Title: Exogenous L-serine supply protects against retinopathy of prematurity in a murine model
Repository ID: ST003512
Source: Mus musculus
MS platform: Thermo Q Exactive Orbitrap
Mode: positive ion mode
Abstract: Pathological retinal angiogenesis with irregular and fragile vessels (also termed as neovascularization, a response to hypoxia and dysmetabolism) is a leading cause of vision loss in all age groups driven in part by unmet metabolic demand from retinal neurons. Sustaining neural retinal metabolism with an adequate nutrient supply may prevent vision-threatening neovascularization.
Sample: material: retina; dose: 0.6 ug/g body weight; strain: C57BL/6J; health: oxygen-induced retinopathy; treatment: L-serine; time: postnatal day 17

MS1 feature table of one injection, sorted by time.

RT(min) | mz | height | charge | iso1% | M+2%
7.24 | 212.1021 | 2.6e4 | - | - | -
7.27 | 120.0574 | 1.8e5 | - | - | -
7.27 | 232.0911 | 6.5e4 | - | - | -
7.27 | 78.3589 | 4.1e4 | - | - | -
7.27 | 194.1028 | 3.5e4 | - | - | -
7.27 | 221.8545 | 2.6e4 | - | - | -
7.27 | 127.0501 | 2.3e4 | - | - | -
7.29 | 120.1047 | 2.4e5 | 1 | 9 | 6
7.29 | 120.0112 | 1.4e5 | - | - | -
7.29 | 147.0103 | 1.0e5 | - | - | -
7.29 | 129.1308 | 8.6e4 | - | - | -
7.29 | 326.1446 | 8.6e4 | 1 | 16 | -
7.29 | 176.1549 | 7.7e4 | - | - | -
7.29 | 167.0829 | 6.1e4 | - | - | -
7.29 | 98.0780 | 5.7e4 | - | - | -
7.29 | 145.0131 | 4.7e4 | - | - | -
7.29 | 254.0897 | 3.0e4 | - | - | -
7.29 | 239.1015 | 2.3e4 | - | - | -
7.31 | 123.0842 | 5.7e4 | - | - | -
7.31 | 119.0727 | 4.8e4 | - | - | -
7.31 | 152.1070 | 4.5e4 | - | - | -
7.33 | 149.0592 | 2.4e5 | 1 | 8 | -
7.33 | 131.0489 | 2.2e5 | 1 | 13 | -
7.33 | 144.0803 | 1.3e5 | - | - | -
7.33 | 244.0626 | 9.2e4 | - | - | -
7.33 | 102.0466 | 8.3e4 | - | - | -
7.33 | 158.0894 | 6.9e4 | - | - | -
7.33 | 110.0778 | 6.1e4 | - | - | -
7.33 | 190.0854 | 6.0e4 | - | - | -
7.33 | 77.0386 | 2.9e4 | - | - | -
7.33 | 127.0978 | 2.9e4 | - | - | -
7.33 | 174.1062 | 2.8e4 | - | - | -
7.35 | 107.0493 | 1.5e5 | - | - | -
7.35 | 206.1014 | 1.0e5 | - | - | -
7.35 | 140.0789 | 8.4e4 | - | - | -
7.35 | 121.0777 | 7.3e4 | - | - | -
7.35 | 158.0807 | 4.2e4 | - | - | -
7.35 | 121.0647 | 3.9e4 | - | - | -
7.35 | 198.0945 | 3.4e4 | - | - | -
7.35 | 192.0681 | 2.4e4 | - | - | -
7.37 | 120.0561 | 1.3e5 | 1 | 17 | -
7.37 | 210.0493 | 9.9e4 | - | - | -
7.37 | 188.0674 | 8.4e4 | - | - | -
7.37 | 93.0702 | 5.1e4 | - | - | -
7.37 | 220.0764 | 3.7e4 | - | - | -
7.37 | 128.0966 | 2.3e4 | - | - | -
7.37 | 307.0265 | 2.2e4 | - | - | -
7.37 | 226.0230 | 2.1e4 | - | - | -
7.39 | 166.1250 | 1.9e5 | - | - | -
7.39 | 166.0477 | 1.5e5 | 1 | 9 | -
7.39 | 129.1314 | 6.7e4 | - | - | -
7.39 | 114.0726 | 6.6e4 | - | - | -
7.39 | 176.1559 | 6.3e4 | - | - | -
7.39 | 176.0713 | 6.3e4 | - | - | -
7.39 | 178.1170 | 2.9e4 | - | - | -
7.39 | 105.0700 | 2.8e4 | - | - | -
7.39 | 103.0358 | 2.4e4 | - | - | -
7.39 | 148.0751 | 2.2e4 | - | - | -
7.41 | 129.0783 | 6.7e4 | - | - | -
7.41 | 281.0473 | 5.1e4 | - | - | -
7.43 | 184.0597 | 1.1e5 | - | - | -
7.43 | 239.0003 | 7.3e4 | - | - | -
7.43 | 123.0843 | 4.8e4 | - | - | -
7.43 | 144.9505 | 4.3e4 | - | - | -
7.43 | 97.9916 | 3.7e4 | - | - | -
7.43 | 181.0522 | 2.9e4 | - | - | -
7.45 | 257.0524 | 7.0e4 | - | - | -
7.45 | 123.9642 | 6.6e4 | - | - | -
7.45 | 202.0701 | 4.1e4 | - | - | -
7.45 | 349.0732 | 3.8e4 | - | - | -
7.45 | 145.0140 | 3.6e4 | - | - | -
7.45 | 190.0603 | 3.3e4 | - | - | -
7.45 | 242.0818 | 2.7e4 | - | - | -
7.45 | 201.0862 | 2.4e4 | - | - | -
7.48 | 137.0803 | 7.5e4 | - | - | -
7.50 | 112.0718 | 3.2e4 | - | - | -
7.52 | 229.0494 | 1.3e5 | 1 | 8 | -
7.52 | 235.0600 | 6.8e4 | - | - | -
7.52 | 194.0474 | 5.6e4 | - | - | -
7.52 | 263.0367 | 2.7e4 | - | - | -
7.52 | 118.0499 | 2.7e4 | - | - | -
7.52 | 250.0789 | 2.5e4 | - | - | -
7.52 | 83.0496 | 2.4e4 | - | - | -
7.54 | 120.0112 | 1.9e5 | - | - | -
7.54 | 130.9662 | 7.0e4 | - | - | -
7.54 | 234.0785 | 5.2e4 | - | - | -
7.54 | 76.0398 | 4.1e4 | - | - | -
7.54 | 159.0467 | 4.0e4 | - | - | -
7.54 | 176.0370 | 3.7e4 | - | - | -
7.54 | 221.0945 | 3.7e4 | - | - | -
7.54 | 413.1403 | 3.2e4 | - | - | -
7.54 | 177.0569 | 2.9e4 | - | - | -
7.54 | 101.0600 | 2.7e4 | - | - | -
7.54 | 113.0476 | 2.5e4 | - | - | -
7.57 | 427.1070 | 7.0e4 | - | - | -
7.57 | 171.0758 | 7.0e4 | - | - | -
7.57 | 410.1161 | 3.1e4 | - | - | -
7.59 | 388.1339 | 5.8e4 | - | - | -
7.59 | 136.0635 | 5.0e4 | - | - | -
7.59 | 509.1591 | 4.4e4 | - | - | -
